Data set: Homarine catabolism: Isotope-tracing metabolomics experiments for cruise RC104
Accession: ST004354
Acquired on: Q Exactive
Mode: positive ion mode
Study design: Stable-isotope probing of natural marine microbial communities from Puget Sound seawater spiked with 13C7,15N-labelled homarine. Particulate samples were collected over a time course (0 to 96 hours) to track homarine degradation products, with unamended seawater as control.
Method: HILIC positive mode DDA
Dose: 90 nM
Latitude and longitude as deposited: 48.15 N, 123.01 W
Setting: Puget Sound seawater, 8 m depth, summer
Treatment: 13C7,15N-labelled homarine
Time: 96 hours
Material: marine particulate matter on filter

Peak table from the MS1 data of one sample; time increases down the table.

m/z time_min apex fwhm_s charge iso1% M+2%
182.0574 12.80 1.8e4 15 - - -
187.0010 12.80 1.1e4 25 - - -
320.1089 12.80 1.0e4 46 - - -
82.0531 12.80 8.2e3 25 - - -
230.9907 12.82 2.6e4 30 - - -
228.0274 12.82 1.5e4 33 - - -
277.0849 12.82 9.8e3 21 - - -
289.0511 12.82 9.4e3 24 - - -
74.0242 12.85 2.6e4 32 - - -
247.1285 12.85 2.3e4 22 - - -
324.1233 12.85 2.2e4 10 - - -
213.0180 12.85 1.8e4 27 - - -
135.0417 12.85 1.1e4 22 - - -
234.9998 12.85 1.0e4 27 - - -
375.1154 12.85 8.1e3 22 - - -
254.0444 12.87 3.0e4 33 - - -
198.0114 12.87 1.2e4 46 - - -
187.0381 12.87 1.0e4 30 - - -
236.0737 12.87 8.5e3 11 - - -
304.9364 12.87 8.0e3 11 - - -
255.1070 12.90 2.3e4 17 - - -
272.0171 12.90 2.0e4 32 - - -
204.0865 12.90 1.9e4 34 - - -
455.1155 12.90 1.9e4 12 - - -
423.0294 12.90 1.5e4 22 - - -
97.0287 12.90 1.4e4 44 - - -
215.0887 12.90 1.4e4 10 - - -
277.0128 12.90 1.4e4 34 - - -
475.2128 12.90 1.1e4 9 - - -
141.9832 12.90 8.1e3 15 - - -
439.1290 12.92 5.6e4 15 1 21 14
417.1595 12.92 5.6e4 17 1 22 -
257.9983 12.92 2.3e4 41 - - -
455.1063 12.92 1.7e4 15 - - -
846.3068 12.92 1.5e4 29 - - -
296.0290 12.92 1.4e4 15 - - -
106.0526 12.92 1.3e4 15 - - -
235.0921 12.92 1.3e4 23 - - -
145.9852 12.92 8.4e3 37 - - -
180.0863 12.92 7.8e3 12 - - -
